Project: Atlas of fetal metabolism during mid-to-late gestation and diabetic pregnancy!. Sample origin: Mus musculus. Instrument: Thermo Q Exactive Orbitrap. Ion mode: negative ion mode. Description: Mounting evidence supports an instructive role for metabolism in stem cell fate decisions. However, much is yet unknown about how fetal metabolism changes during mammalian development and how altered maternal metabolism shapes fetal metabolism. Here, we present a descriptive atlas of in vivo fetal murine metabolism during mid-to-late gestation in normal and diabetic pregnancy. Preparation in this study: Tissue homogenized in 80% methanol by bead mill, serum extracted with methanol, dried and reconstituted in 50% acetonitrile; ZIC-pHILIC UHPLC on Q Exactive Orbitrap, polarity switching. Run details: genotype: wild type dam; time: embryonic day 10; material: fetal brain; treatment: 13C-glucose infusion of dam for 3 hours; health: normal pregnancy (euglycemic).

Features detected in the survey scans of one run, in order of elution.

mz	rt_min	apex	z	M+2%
133.0358	9.26	2.7e4	-	-
565.0112	9.26	2.3e4	-	-
476.8193	9.26	2.0e4	-	-
378.8859	9.26	2.0e4	-	-
115.0162	9.26	1.9e4	-	-
396.8526	9.26	1.9e4	-	-
601.9866	9.26	1.8e4	-	-
458.8512	9.26	1.5e4	-	-
156.1017	9.26	1.4e4	-	-
352.8512	9.26	1.2e4	-	-
308.0569	9.32	1.4e5	-	-
198.9168	9.32	8.2e4	-	-
190.9505	9.32	6.4e4	-	-
454.8374	9.32	5.6e4	-	-
96.9575	9.32	5.3e4	-	-
246.9674	9.32	5.1e4	-	-
216.9151	9.32	4.2e4	-	-
220.8988	9.32	3.8e4	-	-
534.8030	9.32	3.7e4	-	-
314.8924	9.32	3.7e4	-	-
232.8927	9.32	3.6e4	-	-
276.8946	9.32	3.5e4	-	-
358.8862	9.32	2.9e4	-	-
434.8499	9.32	2.4e4	-	-
456.8453	9.32	2.4e4	-	-
428.0152	9.32	2.2e4	-	-
349.0210	9.32	1.8e4	-	-
525.9923	9.32	1.7e4	-	-
280.9092	9.32	1.7e4	-	-
184.9684	9.32	1.6e4	-	-
450.8280	9.32	1.4e4	-	-
85.0030	9.32	1.1e4	-	-
189.0506	9.38	1.8e5	1	-
133.0290	9.38	1.5e5	-	-
118.9502	9.38	1.4e5	-	-
289.0325	9.38	1.2e5	1	-
96.9782	9.38	6.9e4	-	-
380.0218	9.38	6.8e4	-	-
198.0034	9.38	6.0e4	-	-
356.8608	9.38	5.2e4	-	-
96.9425	9.38	4.9e4	-	-
406.0917	9.38	3.6e4	-	-
146.0082	9.38	3.5e4	-	-
387.0091	9.38	3.0e4	-	-
330.8697	9.38	2.9e4	-	-
134.0324	9.38	2.8e4	-	-
352.8606	9.38	1.4e4	-	-
374.8712	9.38	1.3e4	-	-
304.9910	9.43	1.1e5	-	-
238.9097	9.43	4.7e4	-	-
356.9540	9.43	2.9e4	-	-
426.9130	9.43	2.5e4	-	-
294.9050	9.43	2.5e4	-	-
364.9575	9.43	2.4e4	-	-
212.0191	9.43	2.1e4	-	-
304.9814	9.43	2.0e4	-	-
128.9840	9.43	1.7e4	-	-
234.9256	9.43	1.6e4	-	-
126.0183	9.43	1.5e4	-	-
182.9766	9.43	1.5e4	-	-
411.9947	9.43	1.4e4	-	-
570.0629	9.49	1.3e5	-	-
415.0357	9.49	1.1e5	-	-
346.9470	9.49	9.2e4	-	-
182.9958	9.49	8.4e4	-	-
182.9878	9.49	8.2e4	-	-
423.0216	9.49	6.4e4	-	-
135.0696	9.49	6.4e4	-	-
258.9773	9.49	6.2e4	-	-
289.1150	9.49	5.9e4	-	-
328.9365	9.49	5.8e4	-	-
184.0005	9.49	5.5e4	-	-
282.0198	9.49	4.7e4	2	-
326.9727	9.49	4.3e4	-	-
180.9510	9.49	4.0e4	-	-
135.0338	9.49	3.9e4	-	-
390.9536	9.49	3.6e4	-	-
574.0765	9.49	3.3e4	-	-
203.0186	9.49	3.3e4	-	-
685.0056	9.49	2.2e4	-	-
466.9417	9.49	1.8e4	-	-
200.9423	9.49	1.7e4	-	-
348.9543	9.49	1.2e4	-	-
169.0131	9.49	1.2e4	-	-
183.0034	9.54	1.7e5	-	-
181.0132	9.54	1.3e5	-	-
182.9351	9.54	1.0e5	-	-
228.9958	9.54	5.1e4	-	-
197.0196	9.54	4.5e4	-	-
391.0261	9.54	3.7e4	-	-
184.9320	9.54	3.4e4	-	-
206.9340	9.54	2.5e4	-	-
207.0055	9.54	2.3e4	-	-
293.9685	9.54	2.2e4	-	-
221.0294	9.54	1.9e4	-	-
95.0237	9.54	1.9e4	-	-
387.9686	9.54	1.5e4	-	-
166.9741	9.54	1.3e4	-	-
152.0009	9.60	1.3e5	-	-
508.9970	9.60	9.0e4	1	-
388.9649	9.60	6.4e4	-	-
603.9642	9.60	6.0e4	-	-
511.0037	9.60	5.1e4	-	-
310.9877	9.60	4.7e4	-	-
406.0039	9.60	4.4e4	-	-
625.9336	9.60	4.2e4	1	-
625.9453	9.60	3.6e4	-	-
530.9659	9.60	3.5e4	1	-
408.0107	9.60	3.0e4	-	-
647.9141	9.60	2.8e4	-	-
425.0797	9.60	2.8e4	-	-
298.0455	9.60	2.7e4	-	-
536.0678	9.60	2.6e4	-	-
407.0077	9.60	2.4e4	-	-
723.9125	9.60	2.2e4	-	-
500.9706	9.60	2.0e4	-	-
369.9565	9.60	1.8e4	-	-
176.0188	9.60	1.7e4	-	-
231.0865	9.60	1.6e4	-	-
135.0064	9.60	1.3e4	-	-
114.0183	9.60	1.2e4	-	-
136.9608	9.66	7.6e4	-	-
319.0428	9.66	5.3e4	-	-
135.0453	9.66	5.2e4	-	-
273.0126	9.66	5.0e4	-	-
201.9805	9.66	4.6e4	-	-
332.9792	9.66	3.5e4	-	-
178.9022	9.66	2.9e4	-	-
365.0599	9.66	2.8e4	-	-
543.9336	9.66	2.2e4	-	-
460.0267	9.66	2.0e4	-	-
532.9731	9.66	1.9e4	-	-
427.0246	9.66	1.8e4	-	-
241.0111	9.66	1.8e4	-	-
367.0653	9.66	1.6e4	-	-
312.4632	9.66	1.6e4	-	-
745.8939	9.66	1.5e4	-	-
641.9114	9.66	1.4e4	-	-
309.9912	9.66	1.3e4	-	-
281.2481	9.66	1.2e4	-	-
178.0451	9.71	6.4e4	-	-
138.0296	9.71	3.0e4	-	-
549.9359	9.71	2.5e4	-	-
182.0199	9.71	2.5e4	-	-
356.8973	9.71	2.1e4	-	-
317.0981	9.71	2.0e4	-	-
135.0716	9.71	1.6e4	-	-
294.9941	9.71	1.6e4	-	-
264.4732	9.71	1.6e4	-	-
426.8892	9.71	1.1e4	-	-
259.0220	9.77	1.5e5	1	14
198.9874	9.77	9.1e4	-	-
182.8967	9.77	8.6e4	-	-
184.9843	9.77	7.7e4	-	-
330.9009	9.77	5.5e4	-	-
742.0673	9.77	3.9e4	-	-
154.9973	9.77	3.2e4	-	-
155.0085	9.77	3.1e4	-	-
262.0319	9.77	3.1e4	-	-
187.9946	9.77	2.4e4	-	-
265.0420	9.77	2.4e4	-	-
210.0036	9.77	2.1e4	-	-
181.0247	9.77	1.8e4	-	-
253.9231	9.77	1.8e4	-	-
512.1106	9.77	1.3e4	-	-
91.0298	9.77	1.3e4	-	-
313.0343	9.77	1.1e4	-	-
241.0590	9.83	5.2e4	-	-
225.0145	9.83	4.4e4	-	-
215.0553	9.83	3.5e4	-	-
296.0076	9.83	3.3e4	-	-
373.0994	9.83	2.5e4	-	-
230.9961	9.83	2.4e4	-	-
278.9201	9.83	2.0e4	-	-
238.8975	9.83	1.6e4	-	-
311.0615	9.83	1.2e4	-	-
145.9486	9.83	8.5e3	-	-
274.1405	9.89	8.3e4	-	-
325.0647	9.89	7.1e4	-	-
152.9258	9.89	6.3e4	-	-
151.0366	9.89	6.2e4	-	-
461.0264	9.89	4.5e4	-	-
349.0535	9.89	3.2e4	-	-
423.0415	9.89	3.2e4	-	-
184.9339	9.89	2.9e4	-	-
443.0155	9.89	2.5e4	-	-
165.0292	9.89	2.2e4	-	-
302.1466	9.89	2.2e4	-	-
208.0238	9.89	2.0e4	-	-
347.0468	9.89	1.9e4	-	-
212.0191	9.89	1.6e4	-	-
240.8892	9.89	1.4e4	-	-
294.8673	9.89	1.1e4	-	-
125.0231	9.89	1.1e4	-	-
127.0500	9.89	1.0e4	-	-
328.0579	9.89	9.8e3	-	-
146.9863	9.89	8.4e3	-	-
158.9428	9.95	1.0e5	-	-
118.9973	9.95	6.3e4	-	-
224.9150	9.95	5.4e4	-	-
154.9738	9.95	4.9e4	-	-
192.9186	9.95	4.6e4	-	-
196.9280	9.95	4.5e4	-	-
326.9802	9.95	4.2e4	-	-
149.0078	9.95	4.0e4	-	-
136.0139	9.95	2.9e4	-	-
260.8918	9.95	2.8e4	-	-
336.8981	9.95	2.0e4	-	-
281.0697	9.95	1.9e4	-	-
224.0192	9.95	1.9e4	-	-
220.9355	9.95	1.6e4	-	-
364.9842	9.95	1.5e4	-	-
274.9060	9.95	1.5e4	-	-
179.0089	9.95	1.4e4	-	-
223.0236	9.95	1.3e4	-	-
300.9022	9.95	1.2e4	-	-
164.0341	9.95	1.1e4	-	-
268.0707	9.95	1.1e4	-	-
382.9950	9.95	1.1e4	-	-
297.1523	9.95	1.0e4	-	-
278.8900	9.95	9.6e3	-	-
182.0085	10.00	6.8e4	-	-
288.0833	10.00	6.4e4	-	-
201.1348	10.00	6.2e4	-	-
402.0101	10.00	6.0e4	-	-
136.9482	10.00	5.5e4	-	-
94.9916	10.00	5.0e4	-	-
286.0127	10.00	4.1e4	-	-
154.9460	10.00	4.1e4	-	-
232.9240	10.00	3.5e4	-	-
173.9565	10.00	3.5e4	-	-
174.9535	10.00	2.4e4	-	-
174.9168	10.00	2.3e4	-	-
298.9128	10.00	2.1e4	-	-
214.9387	10.00	2.0e4	-	-
206.9489	10.00	1.8e4	-	-
236.9208	10.00	1.7e4	-	-
167.9430	10.00	1.3e4	-	-
338.8862	10.00	1.3e4	-	-
245.0662	10.00	1.3e4	-	-
194.9390	10.00	1.2e4	-	-
180.0038	10.00	1.2e4	-	-
330.0388	10.00	1.1e4	-	-
230.9038	10.00	1.1e4	-	-
307.9948	10.00	1.1e4	-	-
260.9097	10.00	1.1e4	-	-
242.9131	10.00	9.7e3	-	-
170.1004	10.00	9.4e3	-	-
195.9048	10.00	9.4e3	-	-
127.0751	10.00	8.3e3	-	-
338.0658	10.06	7.6e4	-	-
182.8992	10.06	6.7e4	-	-
168.9800	10.06	5.4e4	-	-
289.0674	10.06	5.1e4	-	-
411.0890	10.06	3.3e4	-	-
235.9529	10.06	3.0e4	-	-
217.0711	10.06	3.0e4	-	-
195.0071	10.06	2.7e4	-	-
258.8912	10.06	2.2e4	-	-
228.9312	10.06	1.8e4	-	-
264.9080	10.06	1.4e4	-	-
290.0288	10.06	1.0e4	-	-
201.0758	10.06	1.0e4	-	-
246.9299	10.06	1.0e4	-	-
173.0808	10.06	9.8e3	-	-
222.9989	10.06	9.3e3	-	-
150.9369	10.06	9.2e3	-	-
96.9587	10.12	1.6e5	-	-
744.0828	10.12	5.2e4	-	-
307.1506	10.12	2.8e4	-	-
154.0133	10.12	1.9e4	-	-
406.9018	10.12	1.7e4	-	-
247.0818	10.12	1.3e4	-	-
139.0388	10.12	1.3e4	-	-
213.0146	10.12	1.2e4	-	-
188.0919	10.12	1.1e4	-	-
236.0228	10.18	1.1e5	-	-
165.0393	10.18	7.8e4	-	-
535.0831	10.18	6.8e4	2	-
371.5377	10.18	3.0e4	-	-
374.9508	10.18	2.6e4	-	-
210.0329	10.18	1.3e4	-	-
353.0038	10.24	1.7e5	-	-
709.1168	10.24	1.5e5	1	13
156.0038	10.24	1.4e5	-	-
731.1006	10.24	1.1e5	1	-
340.9298	10.24	9.8e4	1	-
655.1091	10.24	8.0e4	1	-
182.9564	10.24	7.1e4	-	-
313.0035	10.24	6.0e4	-	-
649.0945	10.24	5.4e4	1	-
306.0665	10.24	4.5e4	-	-
88.9763	10.24	4.2e4	-	-
753.0822	10.24	4.2e4	-	-
112.0139	10.24	3.5e4	-	-
667.0636	10.24	3.5e4	1	-
88.9637	10.24	2.9e4	-	-
254.9812	10.24	2.9e4	-	-
175.9975	10.24	2.6e4	-	-
822.2316	10.24	2.5e4	-	-
671.0763	10.24	2.4e4	-	-
184.9533	10.24	2.0e4	-	-
677.0903	10.24	2.0e4	-	-
320.0615	10.24	1.8e4	-	-
374.9855	10.24	1.5e4	-	-
775.0615	10.24	1.1e4	-	-
199.0968	10.24	8.9e3	-	-
110.9686	10.29	1.7e5	-	-
183.0287	10.29	9.5e4	-	-
182.9344	10.29	9.4e4	-	-
209.9750	10.29	8.9e4	-	-
588.0738	10.29	8.2e4	1	-
182.9552	10.29	7.3e4	-	-
89.0089	10.29	7.0e4	-	-
88.9957	10.29	6.9e4	-	-
208.9458	10.29	5.6e4	-	-
610.1118	10.29	4.7e4	-	-
150.9611	10.29	4.7e4	-	-
201.0396	10.29	4.2e4	-	-
275.0879	10.29	4.0e4	-	-
263.9518	10.29	3.6e4	-	-
300.0755	10.29	3.2e4	-	-
88.9895	10.29	3.1e4	-	-
132.9937	10.29	3.1e4	-	-
128.9666	10.29	3.0e4	-	-
144.9443	10.29	2.9e4	-	-
184.9354	10.29	2.5e4	-	-
264.9498	10.29	2.5e4	-	-
138.9864	10.29	2.4e4	-	-
747.0680	10.29	2.3e4	-	-
230.9281	10.29	2.1e4	-	-
168.9592	10.29	1.8e4	-	-
211.9708	10.29	1.7e4	-	-
304.5524	10.29	1.7e4	-	-
198.0145	10.29	1.6e4	-	-
154.0245	10.29	1.5e4	-	-
234.0038	10.29	1.2e4	-	-
77.0131	10.29	8.3e3	-	-
186.9639	10.35	1.6e5	-	-
366.9261	10.35	1.1e5	1	-
287.9528	10.35	1.0e5	-	-
270.9386	10.35	1.0e5	-	-
228.9204	10.35	5.9e4	-	-
348.9157	10.35	4.7e4	-	-
289.9485	10.35	4.5e4	-	-
290.9461	10.35	2.9e4	-	-
269.9422	10.35	2.8e4	-	-
365.9300	10.35	2.5e4	-	-
444.9035	10.35	2.5e4	-	-
390.9806	10.35	2.4e4	-	-
182.9431	10.35	2.1e4	-	-
554.1222	10.35	2.0e4	-	-
281.0510	10.35	1.8e4	-	-
452.0815	10.35	1.1e4	-	-
208.9366	10.41	1.3e5	-	-
166.9740	10.41	1.1e5	-	-
261.0724	10.41	6.9e4	-	-
246.0613	10.41	4.6e4	-	-
204.9979	10.41	3.6e4	-	-
139.0134	10.41	3.3e4	-	-
88.9780	10.41	2.7e4	-	-
169.9841	10.41	2.5e4	-	-
203.0551	10.41	2.0e4	-	-
198.0036	10.41	2.0e4	-	-
829.0711	10.41	2.0e4	-	-
230.0046	10.41	1.2e4	-	-
231.0504	10.41	1.1e4	-	-
264.9421	10.46	7.7e4	-	-
96.9340	10.46	5.3e4	-	-
247.0566	10.46	4.0e4	-	-
99.0074	10.46	3.8e4	-	-
170.9923	10.46	3.5e4	-	-
96.9625	10.46	3.4e4	-	-
184.9520	10.46	2.3e4	-	-
404.0429	10.46	1.4e4	-	-
294.8956	10.46	1.4e4	-	-
113.0595	10.46	1.0e4	-	-
269.2482	10.46	9.0e3	-	-
216.9178	10.52	1.3e5	-	-
308.0475	10.52	1.2e5	-	-
195.9260	10.52	1.1e5	-	-
196.9308	10.52	1.1e5	-	-
182.9908	10.52	9.7e4	-	-
314.8763	10.52	8.8e4	-	-
336.8577	10.52	8.8e4	-	-
232.8827	10.52	7.9e4	-	-
238.8911	10.52	7.4e4	-	-
152.9163	10.52	6.6e4	-	-
136.9387	10.52	6.6e4	-	-
218.9043	10.52	6.4e4	-	-
98.9630	10.52	5.8e4	-	-
254.9033	10.52	5.8e4	-	-
97.9581	10.52	5.5e4	-	-
272.9139	10.52	5.1e4	-	-
336.8676	10.52	4.6e4	-	-
176.9158	10.52	4.5e4	-	-
218.9434	10.52	3.9e4	-	-
296.9212	10.52	3.8e4	-	-
406.0138	10.52	3.7e4	-	-
374.8982	10.52	3.6e4	-	-
